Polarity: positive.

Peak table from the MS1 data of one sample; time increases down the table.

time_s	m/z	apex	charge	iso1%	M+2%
451	211.142	2.5e1	-	-	-
451	238.072	3.1e1	-	-	-
451	100.512	1.3e1	-	-	-
451	525.155	1.0e1	-	-	-
451	287.067	9.1e0	-	-	-
452	283.075	3.4e1	-	-	-
452	130.972	3.2e1	-	-	-
452	185.986	1.7e1	-	-	-
452	183.145	9.1e0	-	-	-
453	613.313	5.2e1	-	-	-
453	123.121	1.3e1	-	-	-
453	1461.896	1.2e1	-	-	-
454	117.074	1.0e1	-	-	-
454	161.140	1.2e1	-	-	-
454	736.395	1.1e1	-	-	-
454	111.522	9.3e0	-	-	-
455	376.318	4.5e1	-	-	-
455	267.076	4.3e1	-	-	-
455	1098.573	4.3e1	-	-	-
455	133.109	3.9e1	-	-	-
455	625.480	4.5e1	-	-	-
455	713.426	4.3e1	-	-	-
455	481.327	3.6e1	-	-	-
455	171.113	3.0e1	-	-	-
455	710.406	2.3e1	1	70	-
455	490.378	1.8e1	-	-	-
455	661.513	1.6e1	-	-	-
455	131.094	1.4e1	-	-	-
455	883.513	1.2e1	-	-	-
455	779.320	1.1e1	-	-	-
455	885.262	1.1e1	-	-	-
456	1044.642	2.3e1	-	-	-
456	851.557	1.1e1	-	-	-
456	111.088	1.0e1	-	-	-
456	489.365	4.8e1	-	-	-
456	167.148	3.3e1	-	-	-
457	348.283	5.7e1	-	-	-
457	367.167	4.3e1	-	-	-
457	186.969	2.1e1	-	-	-
457	1101.578	1.7e1	-	-	-
457	363.310	1.6e1	-	-	-
457	882.482	1.2e1	-	-	-
457	109.104	1.0e1	-	-	-
457	301.258	2.1e1	-	-	-
458	135.125	3.8e1	-	-	-
458	151.121	2.6e1	-	-	-
458	600.327	3.1e1	-	-	-
458	112.023	2.1e1	-	-	-
459	601.334	4.3e1	-	-	-
459	107.088	1.9e1	-	-	-
459	130.972	2.8e1	-	-	-
459	201.012	1.7e1	-	-	-
460	121.108	2.6e1	-	-	-
460	123.083	1.4e1	-	-	-
461	135.120	4.0e1	-	-	-
461	102.094	2.6e1	-	-	-
461	761.306	1.0e1	-	-	-
461	133.105	4.5e1	1	14	-
461	237.156	3.8e1	-	-	-
461	112.019	1.6e1	-	-	-
461	581.147	1.0e1	-	-	-
461	151.156	8.1e0	-	-	-
462	137.138	4.7e1	-	-	-
462	268.089	3.8e1	-	-	-
462	273.086	3.7e1	-	-	-
462	105.074	2.5e1	-	-	-
462	141.096	9.1e0	-	-	-
462	453.285	4.2e1	-	-	-
463	119.092	4.7e1	-	-	-
463	109.102	1.2e1	-	-	-
463	100.511	1.5e1	-	-	-
464	309.110	2.3e1	-	-	-
464	110.025	1.8e1	-	-	-
465	115.971	1.6e1	-	-	-
466	130.971	3.3e1	-	-	-
466	185.988	1.5e1	-	-	-
466	139.995	1.1e1	-	-	-
466	102.033	1.0e1	-	-	-
467	115.966	1.6e1	-	-	-
467	111.521	8.4e0	-	-	-
467	128.956	3.9e1	-	-	-
468	143.966	9.5e0	-	-	-
469	275.212	1.3e1	-	-	-
470	114.977	1.0e1	-	-	-
470	113.023	1.0e1	-	-	-
471	140.963	1.0e1	-	-	-
472	128.959	4.2e1	-	-	-
473	684.266	2.1e1	-	-	-
473	115.972	1.5e1	-	-	-
473	505.291	3.8e1	-	-	-
473	679.283	2.5e1	-	-	-
474	155.006	3.6e1	-	-	-
474	532.314	3.2e1	-	-	-
474	680.286	3.0e1	-	-	-
474	617.256	1.2e1	-	-	-
475	602.371	4.1e1	-	-	-
475	182.984	2.5e1	-	-	-
475	524.278	1.7e1	-	-	-
475	569.337	2.5e1	-	-	-
475	698.303	1.6e1	-	-	-
